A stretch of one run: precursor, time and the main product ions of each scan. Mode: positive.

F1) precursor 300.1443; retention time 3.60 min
123.1158:7 226.2539:12 229.2544:7 239.1958:10 241.0291:16 252.1745:8 258.2161:10 262.7380:8 265.3073:9 267.2330:8 268.2375:8 272.2502:12 282.2327:100 283.1862:82

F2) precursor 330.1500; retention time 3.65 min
85.0451:12 169.0760:5 185.9805:10 206.9995:45 253.0743:3 254.0568:4 267.0582:3 268.2744:4 269.2645:4 270.2753:6 271.1029:100 272.1544:7 312.1347:5 313.1277:7

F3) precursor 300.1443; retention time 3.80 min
102.1080:6 112.0226:10 113.8971:5 165.1013:7 185.0424:6 197.1043:6 226.1503:7 230.0392:8 246.2781:8 254.2271:9 256.1214:9 265.1548:22 282.1085:74 283.1801:100

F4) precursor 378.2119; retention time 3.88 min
97.0648:11 132.0957:13 138.9924:18 144.0629:11 146.1117:21 206.1543:36 254.1357:9 256.8907:31 336.1970:12 336.9114:24 346.3490:16 354.9228:100 355.9276:13 364.9183:20

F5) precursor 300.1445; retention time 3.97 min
151.0869:5 160.1781:4 164.9368:6 168.1064:5 189.2016:5 225.0844:15 240.1360:13 240.9732:6 246.9675:4 254.2682:7 255.0938:4 270.2387:3 282.2353:41 283.1534:100

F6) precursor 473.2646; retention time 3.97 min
119.0847:30 173.1396:16 231.2112:17 254.7508:18 255.1312:16 352.9597:18 357.1464:30 358.1786:18 371.1621:100 375.0053:24 409.1748:50 427.3558:32 437.3415:41 455.3524:74

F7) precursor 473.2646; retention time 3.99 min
313.2056:10 357.3051:9 359.2079:9 371.2269:25 409.3650:8 413.2735:13 414.0772:12 417.0641:13 427.2491:11 429.4415:9 431.8716:14 437.3141:57 455.3327:100 456.2556:9

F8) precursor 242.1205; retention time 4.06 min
139.0210:17 139.9492:10 170.0879:9 182.1509:39 183.1882:20 184.1683:8 195.1796:15 196.0836:9 199.9863:24 200.8307:13 210.2405:30 214.1461:8 224.0698:77 225.1154:100

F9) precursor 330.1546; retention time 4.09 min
144.9478:8 185.9375:16 187.0265:5 207.0484:98 256.3206:4 257.1100:19 268.1686:13 269.3053:5 270.1062:6 271.0924:6 272.1256:11 311.3717:4 312.2390:14 313.0585:100

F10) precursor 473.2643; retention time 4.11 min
267.1205:9 341.3114:11 357.2163:10 371.2630:21 375.0444:12 399.2162:10 414.0739:9 417.2746:10 419.4990:9 431.7553:15 437.3387:37 454.4568:36 455.3821:100 456.3177:12

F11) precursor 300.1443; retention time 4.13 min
100.0601:4 123.1131:5 125.0245:4 149.0490:4 207.1871:9 240.1447:6 254.2947:14 258.0560:7 263.9455:5 265.3241:5 281.3470:8 282.2362:47 283.2701:100 300.1434:45

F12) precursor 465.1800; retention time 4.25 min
331.0663:5 369.1587:1 376.9986:3 387.0966:63 407.0843:2 408.0541:7 409.0179:59 429.3933:2 433.0636:100 447.2509:7 448.1170:1

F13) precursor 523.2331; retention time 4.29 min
131.9580:8 171.1935:9 297.0530:9 306.8290:8 312.3425:9 362.8421:34 380.8546:23 430.2614:9 442.8085:77 460.8189:100 478.8321:12 481.9343:10 507.6035:10

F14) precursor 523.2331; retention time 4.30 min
309.2105:6 347.3105:8 348.2920:8 403.2249:12 424.9598:24 463.1103:32 464.2389:10 465.0833:100 479.1545:6 487.4137:6 504.3069:19 505.1906:48 506.2745:11 511.6863:5

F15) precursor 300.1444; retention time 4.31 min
123.0845:14 137.1250:15 153.1917:14 168.1703:11 186.1151:14 193.1588:18 212.1674:12 241.0319:18 254.2729:62 258.2219:16 265.1639:13 266.3102:10 282.2465:100 283.2343:88

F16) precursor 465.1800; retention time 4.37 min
331.1360:5 369.2128:1 377.0851:3 387.1762:62 387.8283:2 407.1686:3 408.1478:13 409.1000:51 429.2801:1 433.1244:100 447.3259:3

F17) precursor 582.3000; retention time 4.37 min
162.0826:7 198.8812:8 215.1975:7 266.3121:8 313.1125:10 439.1291:23 495.1905:100

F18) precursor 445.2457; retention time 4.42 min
142.8759:12 150.9152:16 174.0804:13 182.9901:11 217.8738:11 223.1945:14 300.1463:21 301.9191:14 305.0531:12 341.0249:15 347.6881:14 386.0679:12 445.2446:100

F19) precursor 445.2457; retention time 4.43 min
255.2232:5 287.2084:7 346.9681:10 367.3566:9 381.3162:6 384.9657:16 389.0757:5 391.2424:7 399.2329:15 401.2109:7 409.1991:22 427.1760:100 428.9460:78 436.8001:11

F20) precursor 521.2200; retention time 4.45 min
264.2293:17 279.1492:26 329.1463:28 347.2837:90 371.0777:12 401.1265:8 463.0599:13 467.3618:14 477.0499:10 478.9342:9 485.3271:25 502.3856:71 503.3202:100 504.2051:21

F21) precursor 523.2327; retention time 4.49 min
279.3124:5 347.4262:4 348.3868:9 385.2885:5 403.3310:8 449.2562:4 459.4760:5 463.2598:21 465.2552:100 476.9745:4 491.2621:6 504.5252:9 505.4065:15 515.3305:5

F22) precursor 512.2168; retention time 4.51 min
184.0989:4 302.0804:2 414.0015:2 425.0984:2 427.3844:2 451.2301:1 452.2358:3 454.2750:2 458.4564:1 477.3174:2 493.5132:4 494.3557:20 495.2776:100 503.9760:1

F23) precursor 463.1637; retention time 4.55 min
142.9482:2 147.1169:4 164.9300:1 177.0314:3 184.0738:2 239.0473:2 275.0081:25 343.1313:4 351.0394:30 406.1266:2 407.1021:100 463.1641:36

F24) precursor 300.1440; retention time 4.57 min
168.1144:12 176.8489:7 185.0461:17 191.1325:8 193.1201:15 195.1279:7 234.1547:6 250.2129:13 254.1943:11 264.3234:10 272.3305:7 281.9886:39 283.2015:100 300.1444:79

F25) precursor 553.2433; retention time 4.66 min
279.1519:3 311.0963:3 327.2849:5 380.3282:2 455.0730:6 465.0438:3 490.0902:5 493.0779:8 493.8680:3 495.0671:100 517.3525:3 534.5564:6 535.3259:21 543.8553:4

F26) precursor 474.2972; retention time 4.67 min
193.9645:30 287.8924:27 296.8648:71 314.8745:40 331.1306:100 372.1732:48 376.8281:70 394.8356:34 434.5108:28 437.3402:48 438.3456:35 455.3545:76 456.3521:82 460.0448:30

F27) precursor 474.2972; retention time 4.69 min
376.9512:39 387.1839:81 413.4363:20 414.2453:22 418.2406:13 427.4022:15 428.3404:14 432.8078:14 437.3452:23 438.3696:22 439.2618:28 455.2987:39 456.2730:100 457.2180:83

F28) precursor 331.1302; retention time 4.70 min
101.0415:5 174.9627:73 181.0057:5 186.1747:7 207.0108:5 208.1371:13 227.1400:10 231.0229:49 231.9084:5 253.0746:7 271.0411:7 275.1796:100 301.2798:4 313.1512:19

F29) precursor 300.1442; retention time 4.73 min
116.0516:12 164.9888:9 168.0720:29 170.0024:10 200.0906:8 222.9596:9 235.0508:8 240.1453:11 242.3015:21 253.2228:17 258.1666:16 263.8545:19 282.2611:100 283.1950:68

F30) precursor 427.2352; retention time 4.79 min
128.9695:19 141.1833:8 269.1180:89 287.3043:36 315.2515:10 328.9925:33 343.1849:8 353.2946:8 367.0046:14 381.4244:11 391.2229:20 409.2344:100 410.2394:21 427.2325:12

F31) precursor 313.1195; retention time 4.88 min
83.0248:49 109.1133:2 125.0096:2 174.9007:27 212.9283:2 226.9626:5 231.0676:3 239.1373:5 255.1546:4 256.9889:100 267.1641:3 271.1094:4 272.1134:3 295.2404:11

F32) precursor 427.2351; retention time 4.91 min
97.9086:4 98.9600:4 101.0598:5 161.2074:5 226.8860:5 272.2618:4 306.8495:11 328.8340:100 340.2886:4 356.3219:4

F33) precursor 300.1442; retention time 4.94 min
90.1002:12 145.9785:5 149.0695:7 200.0480:7 215.1270:14 229.2080:4 241.0218:7 243.0295:6 244.0591:8 256.1658:7 258.9028:5 264.0303:12 282.3182:100 283.1328:51

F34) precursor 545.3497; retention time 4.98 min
393.0847:56 394.1465:63 446.9762:19 449.1724:53 450.1259:100 471.4218:12 485.0717:44 486.9955:15 489.1137:61 509.2535:14 510.3936:12 527.2885:51 528.1650:12 545.3506:29

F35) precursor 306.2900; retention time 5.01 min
125.0939:6 151.0897:4 169.1807:5 207.1166:8 227.1301:8 246.1461:5 247.0786:4 248.1722:12 249.2390:4 265.0935:8 271.1305:8 288.1721:28 289.0546:37 306.2904:100

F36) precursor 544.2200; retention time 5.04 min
392.9982:50 449.0410:100 458.9401:2 483.0241:1 485.1336:1 486.2465:1 487.4005:5 488.1123:15 508.2018:2 509.2273:2 525.3362:4 526.3615:9 527.2061:4

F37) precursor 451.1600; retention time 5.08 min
165.0314:16 175.0156:6 231.0785:8 275.0684:4 313.1204:5 321.0293:6 331.1308:100 339.0399:13 369.1831:9 377.0919:43 387.1939:62 395.1019:97 433.1548:58 451.1646:51

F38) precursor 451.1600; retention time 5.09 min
331.0862:6 338.9716:1 377.0319:2 387.1211:65 393.0537:2 394.1019:10 395.0590:100 433.0593:57

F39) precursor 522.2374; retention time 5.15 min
123.0380:7 280.1877:9 348.2562:16 420.4509:6 448.1938:7 449.0927:100 463.2038:10 466.1765:11 485.4150:7 486.5695:16 487.2514:7 503.4623:26 504.4001:57 505.2574:26

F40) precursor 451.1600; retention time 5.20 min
117.0099:5 165.0312:17 175.0153:6 231.0781:9 313.1194:5 321.0287:7 331.1304:100 339.0392:13 369.1823:7 377.0913:38 387.1932:45 395.1016:78 433.1541:42 451.1642:32

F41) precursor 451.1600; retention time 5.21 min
331.0926:4 339.0748:1 369.1760:1 377.0595:3 387.1008:44 394.2801:4 395.0405:100 415.2866:1 432.4683:3 433.1103:42

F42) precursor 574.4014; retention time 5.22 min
176.8557:54 184.9791:51 223.8574:75 277.8054:72 301.8244:58 302.2157:58 349.7850:65 455.7491:63 493.7409:100

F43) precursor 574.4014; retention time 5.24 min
372.3416:26 487.2667:31 488.2795:26 492.8973:14 511.4139:14 514.1989:23 517.1896:29 518.2746:17 537.3704:25 555.6025:45 556.3817:99 557.2607:100 565.0706:19 565.8489:28

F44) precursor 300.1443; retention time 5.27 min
80.9289:5 99.1163:10 106.1430:11 146.9865:5 195.1186:6 210.1258:5 230.1153:7 240.1009:21 241.0197:17 254.1655:10 257.0558:17 258.0107:11 282.1966:100 283.0605:58

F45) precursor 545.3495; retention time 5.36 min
239.0836:9 357.1228:15 391.4224:11 449.3827:10 466.2181:15 468.1195:16 485.2144:18 487.1912:13 489.0630:26 491.3753:21 527.2755:100 528.2438:19 536.4496:12 539.7828:20

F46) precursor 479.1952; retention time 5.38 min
117.0100:2 147.1169:3 149.0363:3 163.0521:2 179.0471:5 181.0262:35 189.0315:2 193.0625:4 245.0939:3 369.1827:100 391.1076:3 423.1332:5 447.1697:21 479.1945:10

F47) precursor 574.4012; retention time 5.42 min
462.9718:18 475.4668:11 487.0811:29 489.1118:12 507.9316:18 516.4322:16 538.0416:11 539.1957:27 555.3214:26 556.2976:100 557.2527:75 561.3754:11 564.8049:31 565.5051:54

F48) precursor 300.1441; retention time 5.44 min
123.0705:12 152.0900:9 167.9931:8 209.1152:15 215.1408:13 226.1328:10 229.1663:11 231.8725:9 241.1084:9 252.1054:12 264.1620:15 272.2282:19 282.1705:100 283.1830:68

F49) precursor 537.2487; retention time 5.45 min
281.0362:3 282.0755:2 339.1368:3 340.2686:3 369.2232:3 438.9330:3 477.1879:8 479.0357:100 501.1696:10 503.9820:7 518.5062:11 519.3442:38 520.1673:16 528.4855:11

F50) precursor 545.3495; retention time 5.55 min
173.0773:17 238.9306:13 348.3862:17 429.0275:26 431.4142:12 451.4507:12 460.1144:14 482.6585:16 487.1528:15 489.2026:23 500.9142:39 506.8030:13 509.2387:12 527.5112:100

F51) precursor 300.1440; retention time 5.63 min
90.1226:13 135.1021:9 194.1337:8 208.0086:9 237.1915:12 239.8766:11 242.0654:16 254.3020:17 259.1629:12 269.1015:8 272.1031:9 281.3214:13 282.2165:100 283.2162:83

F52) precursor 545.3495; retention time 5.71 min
209.0918:24 225.2378:17 236.2223:27 300.1573:17 357.0874:30 415.0378:33 415.7782:18 440.3828:20 471.1390:34 485.1241:50 501.5622:37 503.4738:37 509.3973:33 527.3994:100

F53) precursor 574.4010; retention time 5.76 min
206.9856:12 431.1534:11 444.2329:13 487.3119:39 488.2889:21 513.9285:27 515.2566:13 516.3932:10 537.4138:11 539.3474:12 555.7147:26 556.4456:100 557.4020:68 565.1102:9

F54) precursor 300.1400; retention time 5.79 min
114.0854:6 177.1102:10 186.0177:10 200.1814:13 215.0026:6 225.2830:6 226.2386:8 240.1552:25 242.2929:16 243.1731:9 252.1836:8 282.3141:65 283.2434:100 290.9506:18

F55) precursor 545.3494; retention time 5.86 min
184.1457:19 315.2111:34 354.3975:41 407.4503:21 415.1069:20 456.2992:20 460.2175:16 485.3364:40 509.2901:27 510.2878:21 513.3008:11 526.3821:13 527.3441:100 528.3752:41

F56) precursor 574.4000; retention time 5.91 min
145.1348:10 319.2635:14 431.2707:11 439.2016:11 441.3519:11 487.3280:42 488.8841:11 513.4420:11 518.2214:16 538.5395:15 539.4786:20 555.4170:54 556.5264:100 557.3174:28

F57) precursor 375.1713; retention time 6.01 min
263.0468:43 319.1093:100 375.1722:64

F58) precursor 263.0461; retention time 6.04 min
109.1011:5 121.0594:8 122.9225:5 137.1672:6 152.8887:3 163.1274:5 165.1533:5 175.1026:10 193.0739:4 202.1020:3 203.1506:5 222.1877:5 245.2586:100 263.0466:21

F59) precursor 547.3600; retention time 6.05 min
448.9085:20 459.1163:11 479.1773:48 483.5414:9 486.3405:16 487.2039:89 488.2292:20 493.5641:10 511.2788:13 512.6152:11 515.2552:18 529.2592:95 530.2614:100 538.0364:20

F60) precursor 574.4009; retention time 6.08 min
298.2882:23 455.3209:100 459.4013:26 487.3070:41 488.2462:40 511.2231:30 514.1906:34 520.5244:50 529.3007:37 530.3456:37 538.6362:69 555.4706:31 556.5942:39 565.5244:23

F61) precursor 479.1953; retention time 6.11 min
178.9509:2 192.9807:2 273.0820:1 339.0953:12 367.0785:5 369.1387:7 391.0428:5 401.2377:1 423.0774:100 447.1131:34 449.1157:2 460.4023:2 461.2414:2 479.1953:2

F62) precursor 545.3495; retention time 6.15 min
139.0166:12 184.0077:16 295.1399:11 358.2670:12 452.0865:13 483.4217:18 484.1976:73 485.1560:14 489.2135:11 491.5009:15 509.5192:16 517.3716:11 527.1819:100 528.1113:24

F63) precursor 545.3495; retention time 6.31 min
124.9816:2 184.0060:100 185.0881:18 357.1861:2 387.2610:3 409.0427:2 431.4496:2 471.1987:2 485.2801:4 487.1416:4 501.3355:3 526.3065:18 527.3004:100 528.2711:4

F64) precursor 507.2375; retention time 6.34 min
104.1068:42 105.1102:9 119.8362:7 153.0501:6 184.0730:100 185.0768:12 197.0734:7 211.0787:6 276.0130:7 343.3908:7 365.1977:20 371.1621:30 489.3192:19 490.9255:6

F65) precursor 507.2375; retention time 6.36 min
184.0337:19 293.1847:6 365.1498:15 371.0704:17 386.8823:6 414.8388:16 419.2261:10 447.0254:23 448.1004:11 449.1576:11 470.7227:8 488.2490:49 489.2649:100 490.2657:18

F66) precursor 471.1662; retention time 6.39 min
184.0760:12 185.0537:9 186.0145:10 353.1143:11 368.2781:14 385.1413:9 409.2073:12 427.2272:10 434.2880:55 435.3501:37 452.2108:100 453.2237:62 454.3224:10 461.9763:42

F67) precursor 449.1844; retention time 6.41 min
116.9575:2 146.9928:10 151.1117:1 164.9558:4 210.9857:1 213.0663:2 243.0218:100 243.8833:2 299.1276:1 361.0736:2 371.2230:1 417.1252:30 431.4310:1

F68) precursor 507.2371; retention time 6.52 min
104.1071:3 119.0854:2 121.1014:3 133.0867:3 133.1015:2 146.9818:100 155.9106:2 184.0737:7 203.1802:4 361.2736:22 365.2025:3 369.2954:4 371.1642:3 383.2556:18

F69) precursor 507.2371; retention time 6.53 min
146.8742:18 361.2991:10 365.2549:5 383.2052:100 447.1929:9 449.1780:7 461.2835:4 470.4208:8 471.2225:7 488.4509:16 489.3185:36 490.3093:4 498.6925:52 499.2986:11

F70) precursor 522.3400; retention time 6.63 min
104.1069:4 124.9992:1 184.0733:100 185.0770:37 186.0777:27 457.4023:1 458.4073:5 468.3907:3 486.4030:3 504.3348:3 504.4124:2

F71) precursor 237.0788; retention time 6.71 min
105.0692:4 109.1354:6 141.0196:9 163.0122:6 169.1510:10 170.9574:6 173.0644:5 175.2216:4 179.2130:17 180.9751:8 191.1668:8 192.1853:4 219.0967:100 220.0070:9

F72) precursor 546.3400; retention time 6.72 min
104.1068:43 105.1101:14 124.9998:3 167.9794:2 184.0733:100 185.0769:37 185.9899:1 186.0777:22 485.2039:2 503.2193:1 528.3345:10 546.3457:21

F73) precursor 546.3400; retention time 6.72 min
184.0295:37 185.0272:13 186.1477:5 485.2720:2 526.3422:4 527.3481:98 528.3228:100 529.3284:21

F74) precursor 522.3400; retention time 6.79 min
104.1068:42 105.1101:14 106.1104:2 124.9998:2 184.0733:100 185.0769:38 186.0776:27 258.1098:1 259.1140:1 338.2771:1 339.2807:2 445.2611:1 504.3352:10 522.3457:20

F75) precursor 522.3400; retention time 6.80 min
184.0015:23 184.9886:10 185.9804:7 502.3215:4 503.2979:28 504.2691:100

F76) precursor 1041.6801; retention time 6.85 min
104.1068:57 105.1101:10 124.9997:3 184.0733:100 185.0769:17 186.0778:6 258.1106:3 338.2774:2 502.3297:6 503.3332:10 504.3352:6 520.3403:36 521.3430:53 522.3457:34

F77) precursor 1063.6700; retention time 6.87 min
104.1068:100 105.1101:8 124.9998:4 146.9817:5 184.0733:98 483.2483:40 484.2520:51 485.2545:27 502.3292:9 520.3400:43 526.3289:8 542.3219:10 543.3256:17 544.3386:46

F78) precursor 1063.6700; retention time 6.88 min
483.1884:11 484.2281:13 485.2227:8 502.2777:11 520.2740:59 526.2473:11 534.2557:6 535.4431:3 542.2567:38 543.2963:67 544.2910:100 558.3380:5 623.3977:19 647.3620:18

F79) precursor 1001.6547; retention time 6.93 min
104.1068:57 124.9998:3 184.0733:100 258.1102:3 299.2581:1 337.2754:1 464.3131:9 482.3242:50 502.3294:9 520.3397:49

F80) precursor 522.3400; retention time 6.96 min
104.1067:44 105.1101:15 106.1103:2 124.9996:2 167.9797:1 184.0732:100 185.0768:41 186.0776:26 258.1106:1 260.1145:2 339.2794:2 461.2033:4 504.3348:13 522.3455:30

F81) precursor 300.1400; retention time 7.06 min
89.9994:49 93.1062:13 168.0172:43 185.0372:33 202.1867:17 208.1219:23 223.2122:20 224.9891:20 245.1717:28 264.1624:21 266.1845:89 272.2105:28 282.2501:75 283.2075:100

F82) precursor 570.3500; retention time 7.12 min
124.9960:2 177.1465:1 183.9790:79 227.2444:1 371.2473:20 507.2635:2 509.1053:4 510.2078:20 511.2097:14 512.3094:2 513.2133:2 551.3102:3 552.2964:100 553.3448:61

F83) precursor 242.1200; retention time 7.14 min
95.1226:10 122.1314:6 139.9982:10 171.1023:6 178.1654:16 182.1100:54 182.9463:6 186.0229:7 198.0404:6 200.1503:9 207.0897:14 214.1774:6 224.1174:100 225.2045:32

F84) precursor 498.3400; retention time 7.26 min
104.1068:3 124.9997:1 184.0732:100 185.0769:39 186.0776:33 480.3338:3 498.3449:4

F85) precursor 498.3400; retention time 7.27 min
124.9217:1 183.9827:90 184.9822:42 185.9882:24 478.2882:5 479.2747:30 480.2635:100

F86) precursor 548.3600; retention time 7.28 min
184.0000:25 184.9947:9 185.9957:5 528.3813:3 529.3005:41 530.2910:100 531.3924:1

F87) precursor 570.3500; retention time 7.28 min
104.1069:50 105.1101:1 124.9999:2 133.0860:2 146.9819:1 184.0733:100 258.1101:2 387.2890:1 510.2677:7 511.2699:10 552.3450:9 570.3549:18

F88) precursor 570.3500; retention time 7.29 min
184.0087:18 371.1755:5 509.2280:2 510.2197:14 511.2102:7 552.3048:100 553.3448:16

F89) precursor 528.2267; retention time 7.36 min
96.0806:100 163.0157:1 181.0263:1 184.0733:6 378.2188:1 387.2896:3 433.1556:1 469.2708:4 528.2274:15

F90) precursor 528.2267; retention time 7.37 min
183.9701:21 241.1168:17 322.1051:12 377.0195:13 378.1248:38 387.2108:52 433.0879:15 448.2500:16 469.1882:32 472.0857:45 484.2578:5 510.2527:67 511.2491:9 528.2189:100

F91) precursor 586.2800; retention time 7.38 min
96.0804:100 147.0134:7 171.1264:6 211.1223:7 257.0388:7 287.1600:13 288.1729:7 305.1707:12 307.7052:6 309.7545:6 361.2316:31 528.2258:37 551.2183:8 567.4034:17

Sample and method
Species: Homo sapiens
Mass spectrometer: LTQ Velos ETD
Clinical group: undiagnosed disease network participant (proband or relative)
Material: blood plasma
Method: LC-MS/MS lipidomics, positive mode
Data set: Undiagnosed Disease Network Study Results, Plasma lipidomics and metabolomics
